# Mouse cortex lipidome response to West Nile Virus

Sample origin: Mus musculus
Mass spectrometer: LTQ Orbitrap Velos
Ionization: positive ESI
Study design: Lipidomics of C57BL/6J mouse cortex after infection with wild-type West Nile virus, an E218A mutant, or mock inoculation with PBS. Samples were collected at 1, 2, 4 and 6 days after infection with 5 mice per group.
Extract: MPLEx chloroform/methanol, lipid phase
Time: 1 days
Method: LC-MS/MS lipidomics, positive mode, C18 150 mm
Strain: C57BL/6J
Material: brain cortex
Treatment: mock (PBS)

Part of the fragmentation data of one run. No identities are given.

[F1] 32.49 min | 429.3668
170.0767 2
206.0972 4
208.8893 10
297.2315 4
318.8503 100
319.7935 2
341.0450 12
346.2247 6
411.3370 2
412.2843 15

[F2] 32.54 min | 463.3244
208.0547 5
210.0483 6
266.2184 2
322.3165 26
323.3201 12
324.2896 2
361.2797 3
362.2609 7
379.2790 9
380.2725 19
444.3673 31
445.3427 100
446.2921 74
446.9357 4

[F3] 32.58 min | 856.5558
122.1004 5
142.9469 5
184.0729 81
365.3727 5
463.2177 28
465.2351 52
485.2061 26
487.2185 8
546.9016 6
591.7308 5
633.5187 5
646.3344 5
769.4708 100
781.7760 6

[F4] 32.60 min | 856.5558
183.9783 5
341.3350 3
572.2435 12
574.2820 5
638.3935 2
671.5620 9
715.5436 7
769.4255 100
770.4100 6
771.6992 4
797.8657 5
813.5641 3
820.7633 5
838.5748 23

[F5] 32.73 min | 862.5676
498.2222 9
499.1989 6
592.2191 77
593.2860 100
648.5624 7
649.3278 24
655.6627 6
677.6588 11
721.5138 6
739.5890 10
764.6536 6
775.5201 98
819.5195 30
844.5511 9

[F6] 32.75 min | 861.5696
107.0490 47
163.1113 89
184.0730 7
207.9978 10
213.0903 15
219.1737 100
227.1994 5
255.2303 4
283.2624 5
380.1786 9
486.2223 23
498.2211 15
592.2636 25
774.5079 4

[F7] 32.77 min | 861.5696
213.0931 4
219.1828 5
486.2309 3
498.3144 14
591.1906 4
592.2543 100
643.4291 2
648.3696 19
704.1664 2
774.5996 4
802.2986 2
843.6115 5

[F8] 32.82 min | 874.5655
592.3311 12
678.4031 12
687.6927 10
689.6134 100
746.3243 11
760.6562 15
787.4081 62
789.4126 31
815.6373 12
830.3473 13
831.8212 16
838.5624 33
856.6514 61
857.6641 12

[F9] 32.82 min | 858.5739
110.0212 6
120.9658 18
184.0729 45
207.9975 100
341.3021 2
443.2527 2
651.5319 16
673.5145 34
771.4865 6

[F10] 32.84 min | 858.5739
184.0403 3
207.8855 12
500.2994 4
524.4484 5
651.5684 24
673.4884 100
674.1647 4
691.5670 2
760.6196 9
771.4506 76
772.3618 4
815.2285 2
822.6008 5
840.5532 22

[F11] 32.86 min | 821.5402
184.0068 56
384.1517 30
602.3516 68
603.3937 100
680.4832 25
697.4867 21
698.5355 20
723.6577 36
761.4194 28
763.5190 19
777.4098 18
778.4984 85
803.6964 97
804.6423 43

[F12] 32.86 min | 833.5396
107.0489 68
163.1112 100
184.0724 9
213.0905 15
219.1735 76
337.6671 2
380.1803 13
486.2227 28
498.2216 23
498.4875 2
546.2566 5
549.1386 3
592.2651 21
746.4770 7

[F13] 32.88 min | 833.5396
486.1438 3
549.1234 3
592.2347 100
647.5898 20
648.2799 69
649.1133 5
692.4996 6
704.2380 46
746.5074 13
770.3555 6
772.4772 4
773.6190 2
774.4884 4
815.5099 7

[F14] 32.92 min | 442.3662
189.1757 12
257.1827 8
284.2408 12
313.1343 34
357.0695 22
360.4078 12
368.7245 10
369.3906 27
379.3354 29
386.2161 13
397.3136 43
398.2482 9
424.2805 100
425.1878 82

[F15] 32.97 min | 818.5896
109.0957 3
136.1297 3
184.0728 100
219.1733 6
220.1763 5
295.6893 3
419.7324 3
438.9543 3
523.9891 3
585.5519 3
677.4711 24
692.4152 3
695.4911 8
775.4454 7

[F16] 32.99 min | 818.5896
184.0259 6
553.0524 5
633.5566 51
659.6425 4
677.5173 19
695.5676 18
731.5062 13
757.4910 6
759.5128 8
764.5087 4
774.2645 5
775.4336 57
800.5880 100
801.6293 13

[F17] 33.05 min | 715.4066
547.2150 15
603.2773 88
659.3405 25
715.4026 100

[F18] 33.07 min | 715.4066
603.2726 11
659.3287 100

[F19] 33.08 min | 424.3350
163.1111 2
191.1426 15
203.1425 9
206.1660 51
218.1659 3
219.1737 55
256.1448 2
297.1843 7
312.2077 30
353.2467 39
367.2625 5
368.2701 100
409.3089 37
424.3324 36

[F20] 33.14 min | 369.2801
147.0753 22
149.1424 19
189.0973 27
203.1405 22
233.2275 24
243.1820 30
257.2494 38
259.2487 28
285.2148 28
287.1516 20
309.2104 20
313.2493 36
327.0775 100
351.1564 57

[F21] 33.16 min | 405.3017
141.1330 9
148.9786 18
208.0502 28
247.0874 24
261.1431 35
275.0945 17
289.2984 13
310.1552 9
319.9750 22
322.2215 86
347.0259 31
369.3239 15
387.2844 43
388.3011 100

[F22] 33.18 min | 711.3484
264.2322 19
568.7942 10
579.3754 20
591.7130 16
608.4505 13
612.7115 69
613.6171 100
625.9907 17
626.9575 14
653.0693 16
666.3687 23
692.8740 32
693.6392 18
694.4681 17

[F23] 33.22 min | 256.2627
100.0139 19
102.0379 94
130.1705 47
144.1274 47
149.1822 29
158.1427 20
168.0592 27
176.2101 15
186.2311 33
196.0935 31
214.0883 64
220.9553 33
238.1357 100
239.1205 57

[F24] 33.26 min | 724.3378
350.2081 4
402.2325 5
523.1484 5
583.5096 5
603.6866 9
608.4689 4
619.4980 4
625.4401 100
626.5565 52
634.6019 4
638.9835 9
661.7968 5
706.4608 42
707.5906 4

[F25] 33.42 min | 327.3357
97.1013 4
98.9841 100
133.0849 5
164.9200 16
174.9913 27
233.0355 7
258.8123 4
284.2016 4

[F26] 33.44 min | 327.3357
111.0717 3
137.1543 3
174.9964 3
239.2606 3
245.0674 4
251.0264 100
267.0782 10
271.0801 7
281.1732 30
285.0168 6
291.3385 4
299.2537 3
309.2939 32
310.2513 4

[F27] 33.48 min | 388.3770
182.0844 11
191.0951 32
269.2262 24
274.1825 11
280.1674 19
302.2230 23
311.0534 12
325.2328 27
328.2767 13
330.1262 17
342.2265 23
343.2558 86
351.8472 15
371.3262 100

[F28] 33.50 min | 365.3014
137.1057 5
207.0945 8
239.1910 7
253.1725 5
267.1500 5
277.2543 8
305.1891 17
319.3038 6
320.2245 6
323.2129 8
329.3251 16
337.2456 5
347.3040 100
348.2397 14

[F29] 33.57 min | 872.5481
96.9027 5
184.0730 49
207.9975 17
310.7575 5
324.0952 5
341.3012 8
373.3841 5
465.2335 5
687.4941 100
689.5563 5
752.8757 6
785.4459 9
786.7811 6
854.3347 8

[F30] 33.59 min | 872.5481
341.3015 5
463.4527 9
530.3695 4
565.2949 6
687.4913 100
767.6118 5
771.5248 3
785.4487 51
787.1494 8
814.5859 7
818.6616 4
829.4110 4
836.1514 4
854.4563 63
